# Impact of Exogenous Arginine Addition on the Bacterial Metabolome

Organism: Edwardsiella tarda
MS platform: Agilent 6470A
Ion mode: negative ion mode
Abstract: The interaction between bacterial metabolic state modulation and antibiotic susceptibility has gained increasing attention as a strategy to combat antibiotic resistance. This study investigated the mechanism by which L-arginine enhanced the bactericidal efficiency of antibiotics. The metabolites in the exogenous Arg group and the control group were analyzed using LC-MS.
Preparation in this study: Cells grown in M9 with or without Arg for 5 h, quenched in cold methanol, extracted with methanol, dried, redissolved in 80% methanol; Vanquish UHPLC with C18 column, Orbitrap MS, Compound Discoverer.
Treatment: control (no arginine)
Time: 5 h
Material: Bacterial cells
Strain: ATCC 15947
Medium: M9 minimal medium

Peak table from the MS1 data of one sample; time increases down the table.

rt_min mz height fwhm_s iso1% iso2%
5.36 1017.5385 6.0e5 4 125 -
5.36 826.4077 5.7e5 4 - -
5.36 471.1485 5.7e5 3 - -
5.36 651.8218 5.6e5 4 84 -
5.37 483.6192 1.7e6 4 - -
5.37 754.8987 1.1e6 4 76 -
5.37 1047.5562 9.3e5 4 105 -
5.37 461.2400 8.5e5 4 - -
5.37 531.2604 7.9e5 2 - -
5.37 691.2692 7.6e5 3 - -
5.37 655.3787 7.4e5 4 - -
5.37 166.9952 7.1e5 17 - -
5.37 337.1038 5.8e5 2 - -
5.38 495.6249 3.2e6 6 41 -
5.38 182.0450 1.9e6 4 - -
5.38 250.0330 9.6e5 4 - -
5.38 624.3369 8.5e5 4 35 -
5.38 390.2035 8.4e5 4 - -
5.38 364.1516 6.0e5 4 - -
5.39 207.9306 4.6e6 44 - -
5.39 209.0035 4.3e6 25 - -
5.39 118.9913 2.0e6 18 - -
5.39 770.3345 1.8e6 5 36 -
5.39 117.0545 1.2e6 5 - -
5.39 285.9083 9.6e5 41 - -
5.39 120.9895 7.2e5 38 - -
5.39 201.0762 6.7e5 5 - -
5.40 277.1227 4.3e6 4 12 -
5.40 162.9815 3.3e6 18 - -
5.40 581.2244 2.5e6 4 32 -
5.40 678.3474 1.9e6 4 32 -
5.40 302.9839 1.8e6 6 20 -
5.40 1012.0378 1.4e6 4 111 -
5.40 313.0997 9.6e5 3 - -
5.40 671.3262 9.6e5 4 43 -
5.40 544.2621 8.8e5 5 - -
5.40 204.9923 7.4e5 26 - -
5.40 735.3538 7.2e5 4 78 -
5.40 203.0919 6.4e5 5 - -
5.40 613.3569 6.1e5 4 - -
5.41 136.0392 1.1e6 8 - -
5.41 381.0892 7.6e5 4 - -
5.41 314.2085 6.5e5 5 - -
5.41 627.2293 6.4e5 3 - -
5.41 405.2502 5.6e5 4 - -
5.42 375.1309 3.1e6 4 18 -
5.42 421.1366 2.6e6 4 19 -
5.42 628.2591 2.0e6 4 33 -
5.42 512.2722 9.4e5 4 - -
5.42 172.0971 8.5e5 4 - -
5.44 255.0886 4.3e6 5 12 -
5.44 363.1198 2.6e6 4 18 -
5.44 179.0342 2.2e6 4 - -
5.44 518.2619 1.9e6 4 27 -
5.44 502.2870 1.4e6 4 22 -
5.44 552.2292 1.4e6 4 30 -
5.44 484.2775 1.4e6 5 - -
5.44 492.2828 1.1e6 4 - -
5.44 302.1508 7.1e5 4 - -
5.44 593.2944 7.1e5 4 - -
5.44 767.8652 6.5e5 3 92 -
5.44 641.3637 6.2e5 3 - -
5.44 813.4033 5.9e5 3 72 -
5.44 385.1016 5.9e5 4 - -
5.45 592.2625 3.5e6 4 29 -
5.45 373.1151 3.2e6 4 18 -
5.45 499.1236 2.5e6 5 22 -
5.45 428.2510 2.4e6 6 21 -
5.45 419.1208 2.1e6 4 20 -
5.45 257.0679 2.1e6 4 - -
5.45 583.3099 1.5e6 4 32 -
5.45 380.1806 1.4e6 4 - -
5.45 385.2455 1.2e6 4 - -
5.45 263.1400 1.2e6 4 - -
5.45 401.2400 9.8e5 9 - -
5.45 501.2678 9.2e5 5 - -
5.45 442.2665 6.7e5 12 - -
5.45 614.2442 6.0e5 3 - -
5.46 326.2083 4.0e6 5 16 -
5.46 283.0834 2.4e6 4 13 -
5.46 151.0390 1.9e6 4 - -
5.46 241.0728 1.3e6 7 - -
5.46 806.9128 1.3e6 4 113 -
5.46 516.2673 1.0e6 6 - -
5.46 544.2990 9.0e5 4 - -
5.46 556.2976 8.0e5 4 45 -
5.46 233.9303 7.5e5 41 - -
5.46 343.1983 7.1e5 6 - -
5.46 812.3817 6.8e5 4 - -
5.46 701.3362 6.4e5 4 - -
5.47 283.0698 1.7e6 4 - -
5.47 515.2830 1.2e6 5 - -
5.47 458.2619 1.1e6 6 - -
5.47 233.1026 8.8e5 4 - -
5.47 216.9925 8.8e5 34 - -
5.47 240.9738 8.0e5 13 - -
5.47 196.9834 7.3e5 13 - -
5.47 356.1476 7.1e5 7 - -
5.47 316.1873 7.1e5 5 - -
5.47 171.0918 6.4e5 3 - -
5.47 219.0270 5.7e5 2 - -
5.48 149.0234 3.6e6 4 - -
5.48 489.2716 1.4e6 4 - -
5.48 217.0119 1.0e6 4 - -
5.48 286.1770 7.9e5 5 - -
5.48 213.9633 6.7e5 6 - -
5.48 126.0007 6.2e5 4 - -
5.48 392.1825 5.6e5 6 - -
5.49 856.4529 5.4e6 4 41 -
5.49 243.1710 2.2e6 4 - -
5.49 856.9481 1.5e6 4 147 -
5.49 773.3856 1.3e6 5 34 -
5.49 527.2124 9.9e5 4 - -
5.49 878.4358 9.4e5 4 - -
5.49 867.4962 8.7e5 3 50 -
5.49 687.3334 6.5e5 5 - -
5.49 704.3272 6.4e5 3 - -
5.49 575.7972 6.3e5 4 - -
5.49 721.3434 6.2e5 2 - -
5.49 169.9908 6.1e5 3 - -
5.49 502.3051 6.0e5 4 - -
5.49 471.2571 5.6e5 4 - -
5.50 584.7845 4.1e6 4 50 -
5.50 295.9114 2.5e6 4 - -
5.50 1170.5784 1.9e6 4 55 -
5.50 684.3585 9.7e5 4 39 -
5.50 912.4707 9.6e5 4 66 -
5.50 196.9942 6.0e5 3 - -
5.51 631.3488 2.3e6 4 36 -
5.51 344.1824 2.0e6 5 - -
5.51 186.9816 1.7e6 18 - -
5.51 272.9803 1.3e6 24 - -
5.51 235.0032 1.0e6 44 - -
5.51 1042.5201 9.5e5 4 61 -
5.51 599.3408 7.9e5 4 - -
5.51 316.1663 6.7e5 3 - -
5.51 369.1775 6.4e5 4 - -
5.51 653.3298 6.0e5 3 - -
5.51 185.0810 5.6e5 16 - -
5.52 221.0450 2.5e6 4 - -
5.52 499.2886 1.0e6 7 - -
5.52 171.0063 9.7e5 51 - -
5.52 615.3361 8.9e5 4 - -
5.52 145.0069 8.6e5 20 - -
5.52 212.0533 8.4e5 5 - -
5.52 447.2239 7.1e5 4 - -
5.52 327.1211 6.1e5 4 - -
5.52 243.0274 6.0e5 7 - -
5.53 372.1426 3.9e6 6 14 -
5.53 454.2668 2.3e6 8 21 -
5.53 411.2610 1.8e6 4 23 -
5.53 443.2508 1.5e6 5 - -
5.53 1014.5039 1.2e6 4 53 -
5.53 772.3857 7.8e5 8 - -
5.53 243.0481 7.7e5 4 - -
5.53 972.4650 7.4e5 3 - -
5.53 364.1877 7.4e5 5 - -
5.53 401.2034 6.2e5 4 - -
5.54 159.0653 4.8e6 4 - -
5.54 530.2830 3.7e6 4 29 -
5.54 212.9967 2.7e6 40 - -
5.54 600.3367 2.1e6 4 - -
5.54 506.7465 1.7e6 4 58 -
5.54 901.4314 1.3e6 4 - -
5.54 989.4619 1.2e6 4 51 -
5.54 181.0470 1.0e6 4 - -
5.54 486.2356 9.5e5 4 - -
5.54 294.9515 9.4e5 6 - -
5.54 571.3095 9.0e5 7 - -
5.54 329.1364 8.7e5 3 - -
5.54 682.3787 8.6e5 4 - -
5.54 215.0916 7.9e5 7 - -
5.54 427.2557 6.9e5 10 - -
5.54 606.2775 6.6e5 3 - -
5.54 700.3172 6.6e5 3 - -
5.54 417.1775 6.0e5 4 - -
5.54 828.4405 5.7e5 2 - -
5.55 319.1329 5.1e6 4 15 -
5.55 419.1570 4.8e6 4 23 -
5.55 365.1384 3.2e6 4 - -
5.55 355.1098 2.8e6 4 - -
5.55 359.1246 2.4e6 4 21 -
5.55 429.2350 1.7e6 11 - -
5.55 277.1555 1.6e6 4 - -
5.55 143.0702 1.5e6 5 - -
5.55 195.0068 1.1e6 25 - -
5.55 357.1068 9.7e5 4 - -
5.55 451.0844 9.4e5 3 - -
5.55 449.1950 8.9e5 4 - -
5.55 194.0451 8.2e5 4 - -
5.55 146.0811 5.7e5 2 - -
5.56 614.3520 3.0e6 4 24 -
5.56 378.1668 2.8e6 4 - -
5.56 142.9914 2.8e6 29 - -
5.56 371.2295 1.9e6 6 - -
5.56 868.4394 1.6e6 4 65 -
5.56 147.0440 1.5e6 5 - -
5.56 299.0782 1.5e6 5 - -
5.56 498.2930 1.5e6 6 - -
5.56 503.2874 1.1e6 4 - -
5.56 413.1151 9.8e5 4 - -
5.56 618.2962 8.2e5 3 - -
5.56 1117.5195 7.9e5 3 73 -
5.56 189.0167 6.9e5 9 - -
5.56 1060.4962 6.9e5 2 - -
5.56 558.2546 6.9e5 3 - -
5.56 400.1488 6.4e5 3 - -
5.56 468.2823 5.9e5 5 - -
5.57 328.2238 2.1e6 6 - -
5.57 297.9778 1.6e6 4 - -
5.57 311.9572 1.5e6 4 - -
5.57 220.9542 1.4e6 4 - -
5.57 371.0981 1.2e6 4 - -
5.57 435.1882 1.2e6 3 - -
5.57 465.1445 1.0e6 4 - -
5.57 385.2453 9.6e5 8 - -
5.57 270.0630 7.2e5 3 - -
5.57 217.1075 6.9e5 8 - -
5.57 697.3797 6.1e5 3 - -
5.57 391.1259 6.0e5 5 - -
5.58 343.1159 2.2e6 5 - -
5.58 215.0128 1.1e6 34 - -
5.58 185.0269 1.1e6 6 - -
5.58 836.3805 8.2e5 3 - -
5.58 685.3900 5.7e5 3 - -
5.59 340.2237 5.7e6 4 21 -
5.59 178.0500 4.0e6 5 - -
5.59 175.0392 1.4e6 5 - -
5.59 251.0144 1.3e6 27 - -
5.59 403.0761 1.0e6 5 - -
5.59 610.3570 9.1e5 4 - -
5.59 408.2112 7.8e5 3 - -
5.59 583.3094 7.0e5 3 - -
5.59 585.3253 5.9e5 4 - -
5.59 394.1956 5.7e5 6 - -
5.60 486.2565 4.7e6 4 26 -
5.60 384.1426 2.9e6 6 - -
5.60 287.0783 2.5e6 6 - -
5.60 357.2140 1.8e6 5 - -
5.60 265.0303 1.6e6 10 - -
5.60 285.0911 1.4e6 4 - -
5.60 281.1003 9.3e5 3 - -
5.60 218.0486 9.2e5 4 - -
5.60 306.0039 8.4e5 7 - -
5.60 528.3033 7.4e5 7 - -
5.60 203.0917 7.4e5 4 - -
5.60 208.0608 7.4e5 3 - -
5.60 436.1719 7.3e5 3 - -
5.60 544.2631 6.1e5 4 - -
5.60 187.0134 6.1e5 3 - -
5.61 722.3377 2.8e6 4 41 -
5.61 300.1925 1.8e6 5 - -
5.61 330.2032 1.6e6 5 - -
5.61 657.3467 1.4e6 4 40 -
5.61 436.1350 1.2e6 7 - -
5.61 468.1611 1.2e6 7 - -
5.61 1071.5365 1.0e6 4 56 -
5.61 500.2724 9.9e5 5 - -
5.61 1060.5478 9.8e5 3 62 -
5.61 224.0558 9.2e5 4 - -
5.61 485.2972 7.9e5 2 - -
5.61 319.9830 7.7e5 3 - -
5.61 199.0018 7.4e5 33 - -
5.61 508.2381 7.2e5 3 - -
5.61 445.2100 6.8e5 3 - -
5.61 386.1581 6.7e5 3 - -
5.61 535.2601 5.8e5 3 - -
5.61 463.2201 5.7e5 8 - -
5.62 576.2711 5.0e6 4 56 -
5.62 151.0390 1.8e6 5 - -
5.62 314.2083 1.7e6 4 - -
5.62 671.3618 1.4e6 3 - -
5.62 397.2450 1.4e6 5 - -
5.62 1175.5336 1.2e6 4 52 -
5.62 469.2663 1.1e6 4 - -
5.62 254.1008 9.8e5 3 - -
5.62 247.0029 9.0e5 7 - -
5.62 1082.5168 8.9e5 4 - -
5.62 1000.4973 7.2e5 3 - -
5.62 425.2766 6.0e5 4 - -
5.62 285.0628 5.6e5 2 - -
5.63 1153.5522 4.5e6 4 57 21
5.63 372.2136 2.4e6 8 - -
5.63 477.2348 1.7e6 4 - -
5.63 113.0595 1.6e6 4 - -
5.63 451.1460 1.4e6 7 - -
5.63 171.1016 1.2e6 8 - -
5.63 119.0489 1.2e6 4 - -
5.63 703.8874 1.1e6 4 83 -
5.63 677.3159 7.5e5 4 - -
5.63 887.4057 6.5e5 3 - -
5.63 445.2300 6.1e5 3 - -
5.64 250.9945 4.2e6 12 - -
5.64 231.0271 3.9e6 5 - -
5.64 225.0071 3.7e6 6 - -
5.64 223.0192 2.9e6 30 - -
5.64 299.0153 2.9e6 34 - -
5.64 233.0037 2.2e6 40 - -
5.64 271.0206 2.0e6 27 - -
5.64 406.1979 1.9e6 4 - -
5.64 355.1165 1.7e6 5 - -
5.64 415.2196 1.6e6 5 - -
5.64 362.9516 1.1e6 6 - -
5.64 536.1818 1.0e6 3 - -
5.64 374.2080 7.8e5 5 - -
5.64 399.2609 7.3e5 14 - -
5.64 289.0232 6.7e5 3 - -
5.64 376.9671 6.1e5 2 - -
5.64 268.0824 5.6e5 4 - -
5.65 339.1210 4.9e6 5 13 -
5.65 342.2394 3.6e6 6 19 -
5.65 331.0207 2.4e6 52 - -
5.65 734.3382 2.4e6 4 42 -
5.65 380.1799 1.6e6 5 - -
5.65 159.0063 1.3e6 22 - -
5.65 411.2609 1.3e6 6 - -
5.65 686.3743 1.2e6 4 - -
5.65 441.2713 1.0e6 5 - -
5.65 344.2186 1.0e6 6 - -
5.65 407.1083 8.0e5 4 - -
5.65 544.2985 7.1e5 3 - -
5.65 550.2515 6.8e5 3 - -
5.66 164.0343 1.8e6 7 - -
5.66 234.9830 1.5e6 6 - -
5.66 154.0135 1.4e6 6 - -
5.66 484.3135 8.2e5 5 - -
5.66 567.3511 8.0e5 5 - -
5.66 631.2195 8.0e5 4 76 -
5.66 232.0223 6.9e5 5 - -
5.67 380.1477 2.7e6 7 - -
5.67 158.0812 1.4e6 5 - -
5.67 322.9769 9.6e5 9 - -
5.67 207.0076 7.7e5 25 - -
5.67 422.1195 7.5e5 4 - -
5.67 199.0606 6.4e5 2 - -
5.67 484.2565 5.8e5 2 - -
5.68 217.0115 4.0e6 4 - -
5.68 459.2458 2.5e6 5 21 -
5.68 181.0498 2.1e6 4 - -
5.68 264.0875 1.8e6 4 - -
5.68 155.0702 1.8e6 5 - -
5.68 239.0135 1.2e6 55 - -
5.68 313.0307 1.2e6 42 - -
5.68 240.0848 1.1e6 6 - -
5.68 154.0624 8.1e5 2 - -
5.68 130.0861 8.0e5 4 - -
5.68 136.0392 7.4e5 6 - -
5.68 249.0375 7.0e5 3 - -
5.68 431.1932 6.3e5 2 - -
5.69 719.2904 2.5e6 4 44 -
5.69 804.3693 2.0e6 4 95 -
5.69 334.1769 1.4e6 4 - -
5.69 118.0285 9.7e5 5 - -
5.69 763.3427 7.8e5 2 - -
5.69 871.4583 7.3e5 2 - -
5.69 413.2768 6.5e5 9 - -
5.69 303.9133 6.2e5 40 - -
5.69 427.2920 5.8e5 2 - -
5.70 329.1239 5.1e6 4 17 -
5.70 280.9521 4.3e6 5 - -
5.70 580.2962 3.6e6 4 34 -
5.70 257.0048 3.5e6 30 - -
5.70 283.1184 3.3e6 4 - -
5.70 375.1305 2.9e6 6 - -
5.70 174.9975 2.6e6 18 - -
5.70 243.0882 2.6e6 5 - -
5.70 672.3362 2.1e6 4 41 -
5.70 421.1362 1.3e6 4 - -
5.70 692.3055 9.8e5 2 - -
5.70 219.0081 9.7e5 32 - -
5.70 239.9025 9.6e5 53 - -
5.70 542.3190 8.6e5 8 - -
5.70 541.3353 8.0e5 2 - -
5.70 475.2556 7.7e5 2 - -
5.70 199.0969 7.6e5 4 - -
5.70 187.0378 7.2e5 21 - -
5.70 376.2236 6.6e5 4 - -
5.70 221.0234 6.2e5 20 - -
5.70 145.9225 6.1e5 27 - -
5.70 177.9560 5.9e5 20 - -
5.71 340.1872 1.7e6 5 - -
5.71 351.1210 1.5e6 6 - -
5.71 796.3719 1.3e6 3 65 -
5.71 1084.0605 1.3e6 4 117 -
5.71 695.3319 1.1e6 4 - -
5.71 439.2921 1.1e6 5 - -
5.71 414.1643 1.1e6 5 - -
5.71 575.3194 7.0e5 2 - -
5.71 187.0603 7.0e5 3 - -
5.71 615.3361 6.8e5 2 - -
5.72 162.9976 4.4e6 15 - -
5.72 392.1824 3.9e6 5 22 -
5.72 235.0606 3.0e6 4 - -
5.72 263.0508 9.5e5 3 - -
5.72 332.1248 8.6e5 4 - -
5.73 179.0341 4.4e6 4 - -
5.73 144.9223 4.3e6 42 - -
5.73 195.0630 3.9e6 4 - -
5.73 236.9787 3.0e6 9 - -
5.73 188.9970 2.9e6 28 - -
